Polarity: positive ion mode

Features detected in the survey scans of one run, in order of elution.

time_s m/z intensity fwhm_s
93 236.073 2.2e4 7
93 177.954 7.3e3 23
93 269.113 5.5e3 4
94 272.933 4.2e3 8
95 232.927 5.0e3 61
95 236.070 2.2e4 6
98 257.975 5.4e3 2
100 173.078 1.5e4 5
101 236.073 2.3e4 7
102 162.008 3.9e3 52
103 272.933 4.3e3 3
103 273.955 1.2e4 52
103 160.987 1.2e4 52
103 118.123 8.2e3 48
104 220.023 6.0e3 45
104 128.019 1.8e4 53
104 290.944 7.2e3 50
104 257.979 5.8e3 6
104 187.055 5.2e3 51
105 203.034 7.6e3 50
105 272.936 4.5e3 3
106 275.073 1.1e4 4
106 79.018 6.2e3 51
106 387.710 4.3e3 3
106 334.026 4.2e3 3
106 112.051 3.7e3 2
106 291.051 6.7e3 2
106 185.023 6.5e3 52
106 137.047 1.7e4 4
106 134.118 1.0e4 7
108 350.660 6.6e3 2
108 217.155 5.9e3 3
109 439.179 1.5e4 3
109 285.667 8.4e3 3
109 295.179 5.7e3 3
109 315.498 4.9e3 2
109 412.256 1.0e4 3
109 614.362 4.1e3 2
109 297.110 7.3e3 3
109 283.130 5.4e3 3
109 272.933 4.1e3 4
110 246.206 3.8e3 3
110 348.176 3.8e3 2
111 321.107 8.2e3 2
111 603.261 7.8e3 2
111 401.739 9.1e3 2
111 167.012 8.4e3 52
111 268.495 3.7e3 2
111 389.240 4.6e3 3
112 349.713 7.1e3 3
112 280.674 6.9e3 1
112 271.670 4.8e3 2
112 668.030 8.9e3 2
112 412.173 5.3e3 2
112 630.085 2.2e4 2
112 542.067 2.0e4 2
112 355.040 2.0e4 2
112 327.059 1.8e4 2
112 112.050 1.6e4 2
112 653.110 1.5e4 2
112 136.062 1.2e4 2
112 293.113 1.1e4 2
112 334.521 1.1e4 2
112 413.204 9.9e3 3
112 558.280 7.5e3 2
112 357.869 6.7e3 2
112 278.071 6.7e3 2
112 338.048 6.3e3 2
112 388.010 5.9e3 2
112 547.289 5.4e3 2
112 263.354 4.7e3 2
112 397.014 4.5e3 2
112 569.270 4.4e3 2
112 536.298 4.0e3 2
113 339.164 6.5e3 3
113 556.005 5.1e3 2
113 152.056 2.3e4 2
113 669.105 1.5e4 2
113 354.030 1.4e4 2
113 153.041 5.5e3 2
113 318.166 5.4e3 3
113 458.271 5.3e3 2
113 335.058 4.7e3 2
113 518.055 4.0e3 3
113 363.197 3.9e3 2
113 454.184 3.7e3 2
113 479.579 1.4e4 2
113 498.553 8.2e3 2
113 460.248 6.7e3 2
114 263.071 1.1e4 3
114 416.731 6.6e3 2
114 716.391 6.3e3 2
114 738.378 4.5e3 2
114 407.238 7.4e3 2
114 294.145 6.4e3 2
114 254.161 6.3e3 2
114 278.638 5.6e3 2
114 418.228 3.9e3 3
114 119.073 1.9e4 2
114 654.096 1.5e4 2
114 267.029 1.3e4 3
114 131.049 1.3e4 2
114 572.136 1.1e4 2
114 204.033 9.6e3 2
114 188.068 9.2e3 3
114 302.001 8.9e3 3
114 453.066 6.1e3 2
114 391.094 5.6e3 2
114 534.191 5.5e3 1
114 245.061 5.4e3 3
114 692.039 4.4e3 2
114 346.527 4.2e3 2
114 210.050 4.0e3 4
114 91.054 2.1e4 3
114 93.070 1.2e4 3
114 77.039 1.1e4 3
114 333.991 9.0e3 3
114 117.058 6.4e3 2
114 247.128 4.6e3 2
115 310.176 7.8e3 9
115 281.113 1.6e4 2
115 426.578 7.6e3 2
115 320.436 8.5e3 2
115 279.096 7.6e3 3
115 306.185 5.8e3 2
115 573.145 4.6e3 3
115 589.141 4.0e3 2
116 514.784 7.7e3 2
116 306.054 5.5e3 3
116 336.069 7.0e3 2
116 329.206 5.8e3 2
116 525.772 5.7e3 2
116 542.826 5.4e3 2
116 379.230 5.0e3 2
116 419.222 4.3e3 2
116 438.604 3.9e3 2
116 179.130 1.7e4 2
116 535.821 8.8e3 2
116 537.272 4.2e3 2
116 329.456 3.8e3 2
117 322.230 7.5e3 2
117 472.281 6.0e3 2
117 285.169 5.7e3 2
117 440.965 5.4e3 2
117 483.277 4.6e3 2
117 441.220 4.5e3 2
117 557.800 4.2e3 2
117 546.811 3.9e3 2
117 458.729 7.9e3 2
117 382.221 7.6e3 2
117 364.713 4.2e3 3
117 480.710 4.0e3 2
117 941.466 3.9e3 2
117 262.083 4.0e3 2
118 240.102 1.4e4 2
118 751.382 6.1e3 2
118 236.073 6.0e3 3
118 398.178 5.6e3 2
118 250.093 1.5e4 2
118 346.963 5.8e3 2
118 347.214 4.8e3 2
118 263.596 1.0e4 2
118 515.317 9.9e3 2
118 351.702 7.6e3 3
118 574.131 5.2e3 2
118 537.298 4.0e3 2
119 328.695 1.1e4 2
119 229.124 6.7e3 2
119 305.087 6.5e3 2
119 246.145 5.9e3 2
119 371.541 4.5e3 2
119 375.186 4.2e3 2
119 589.781 3.7e3 2
119 443.721 8.6e3 2
119 465.706 8.6e3 2
119 430.207 4.5e3 2
119 285.134 4.3e3 2
119 427.193 3.9e3 2
119 454.715 3.9e3 2
119 408.219 1.3e4 2
119 498.733 9.4e3 2
119 506.212 9.2e3 2
119 316.677 9.1e3 2
119 387.223 7.0e3 2
119 520.213 6.0e3 2
119 517.206 4.5e3 2
120 370.206 1.7e4 2
120 302.432 4.1e3 2
120 217.104 6.5e3 6
120 674.793 6.2e3 2
120 368.148 5.1e3 3
120 377.523 1.6e4 2
120 403.884 1.0e4 2
120 497.770 1.0e4 2
120 303.165 9.0e3 3
120 565.780 8.5e3 2
120 504.776 7.5e3 2
120 529.311 6.9e3 2
120 508.760 5.6e3 2
120 303.420 5.5e3 2
120 515.767 5.2e3 2
120 352.537 5.1e3 2
120 283.396 4.7e3 2
120 357.215 4.5e3 2
120 516.742 4.5e3 2
120 398.204 4.5e3 3
120 239.966 3.8e3 5
121 381.701 8.4e3 2
121 390.169 3.9e3 2
121 300.144 3.7e3 2
121 198.941 1.2e4 1
121 194.154 1.1e4 4
121 88.023 8.3e3 1
121 188.917 6.9e3 2
121 280.097 6.0e3 2
121 558.292 6.0e3 2
121 101.950 4.0e3 15
121 337.200 3.7e3 3
121 374.880 1.5e4 2
121 236.073 5.9e3 2
121 185.023 5.6e3 41
121 176.554 4.1e3 147
121 460.238 3.9e3 2
122 353.189 8.5e3 2
122 426.573 4.7e3 2
122 315.677 4.5e3 2
122 427.225 3.9e3 1
122 389.241 3.9e3 3
122 470.740 1.8e4 2
122 233.149 7.5e3 2
122 316.183 6.5e3 4
122 358.870 4.7e3 3
122 118.122 3.7e3 20
122 272.163 6.5e3 3
122 359.209 3.7e3 4
123 289.188 5.0e3 2
123 259.153 4.4e3 1
123 247.128 1.3e4 2
123 472.241 1.1e4 2
123 201.123 6.0e3 4
123 372.686 4.4e3 2
123 417.243 4.4e3 4
123 376.172 6.7e3 1
123 236.070 4.8e3 2
123 496.579 4.1e3 2
123 239.969 4.0e3 2
124 302.174 5.9e3 3
124 246.145 3.8e3 2
124 243.133 2.4e4 2
124 365.239 8.3e3 2
124 286.175 6.9e3 3
124 402.215 4.9e3 2
124 359.229 3.8e3 2
124 261.143 3.7e3 2
125 539.797 1.2e4 2
125 299.148 4.7e3 2
125 386.733 7.7e3 3
125 442.188 5.0e3 2
125 387.229 3.9e3 3
125 427.247 6.2e3 2
125 141.000 5.2e3 4
125 200.120 3.9e3 2
126 408.715 4.7e3 2
126 239.966 3.8e3 2
126 316.187 9.0e3 3
126 427.687 4.0e3 2
126 330.166 3.9e3 2
126 439.183 7.0e3 2
126 375.204 3.8e3 3
127 242.100 2.3e4 2
127 258.064 1.7e4 2
127 203.139 9.9e3 2
127 416.214 8.2e3 2
127 557.325 6.7e3 2
127 150.049 6.2e3 2
127 138.542 5.9e3 2
127 202.107 5.8e3 1
127 409.213 5.1e3 2
127 129.537 5.1e3 2
127 236.073 4.9e3 8
127 481.246 3.9e3 2
127 479.794 5.7e3 2
127 366.702 6.5e3 2
127 440.585 4.2e3 2
127 682.309 4.1e3 2
127 660.338 4.1e3 2
127 439.990 3.8e3 2
127 512.239 1.6e4 2
127 511.987 1.5e4 3
127 362.193 5.8e3 3
127 367.198 5.7e3 2
127 132.102 4.3e3 5
127 512.738 4.3e3 2
128 189.121 8.2e3 2
128 367.702 4.7e3 2
128 299.191 1.2e4 2
128 367.948 8.1e3 1
128 252.074 5.0e3 1
128 143.117 4.7e3 3
128 358.210 4.4e3 4
128 310.179 3.8e3 2
128 384.116 2.2e4 2
128 237.125 1.2e4 2
128 184.003 7.7e3 49
128 430.723 5.3e3 2
128 272.163 5.0e3 4
128 488.266 5.0e3 2
128 510.242 3.9e3 3
129 361.197 6.7e3 2
129 424.191 5.3e3 2
129 239.966 4.2e3 3
129 406.202 1.1e4 2
129 461.252 1.0e4 2
129 345.250 1.0e4 2
129 201.123 9.2e3 3
129 258.182 9.0e3 2
129 515.354 6.4e3 3
129 318.165 5.3e3 3
129 126.989 3.7e3 9
129 475.734 3.7e3 2
129 417.717 6.0e3 2
129 367.956 5.2e3 2
129 218.151 4.3e3 13
129 495.056 3.9e3 2
130 139.017 6.6e3 126
130 367.711 6.3e3 2
130 416.287 4.9e3 1
130 263.154 4.8e3 3
130 203.110 4.4e3 2
130 260.199 4.2e3 2
130 267.169 1.4e4 2
130 300.190 5.5e3 3
130 286.144 4.7e3 2
130 272.933 4.7e3 16
130 343.198 4.5e3 6
130 322.690 4.3e3 3
130 453.196 1.6e4 2
130 533.329 8.5e3 2
130 384.201 4.8e3 2
131 369.713 4.4e3 2
131 382.195 3.8e3 2
131 557.339 1.4e4 2
131 261.143 7.2e3 2
131 538.289 5.6e3 2
131 336.194 4.0e3 3
131 612.819 2.3e4 2
131 302.412 1.5e4 3
131 421.532 1.5e4 2
131 490.786 1.1e4 2
131 306.916 1.0e4 2
131 302.664 9.9e3 2
131 307.167 7.8e3 2
131 316.403 7.6e3 2
131 370.231 6.8e3 2
131 631.793 5.4e3 2
131 316.185 5.4e3 2
131 430.726 5.2e3 2
131 316.653 4.6e3 2
131 532.272 4.0e3 3
132 466.267 7.9e3 2
132 583.666 7.8e3 3
132 531.777 5.4e3 3
132 311.180 5.3e3 2
132 305.176 4.9e3 2
132 436.231 4.5e3 3
132 486.562 4.1e3 3
132 407.968 4.0e3 3
132 312.190 4.0e3 2
132 583.872 1.1e4 3
132 201.044 1.0e4 2
132 584.072 8.9e3 3
132 543.621 7.9e3 3
132 560.293 4.5e3 2
132 306.144 4.2e3 2
132 207.111 4.0e3 2
132 231.169 6.4e3 2
132 486.726 6.2e3 3
132 98.536 5.4e3 2
132 584.270 5.4e3 3
132 729.584 4.1e3 3
132 374.449 3.9e3 2
132 582.274 3.8e3 2
132 296.660 9.2e3 2
132 360.190 8.6e3 2
132 374.199 6.9e3 2
132 419.248 4.9e3 2
132 400.200 4.8e3 2
132 315.633 4.6e3 2
132 257.975 3.7e3 4
133 200.603 6.7e3 2
133 406.215 5.0e3 2
133 404.518 4.9e3 2
133 373.215 4.9e3 4
133 239.969 4.1e3 3
133 406.467 3.7e3 2
133 334.161 2.1e4 2
133 591.306 2.0e4 2
133 403.563 7.0e3 2
133 316.143 6.9e3 2
133 460.241 6.7e3 3
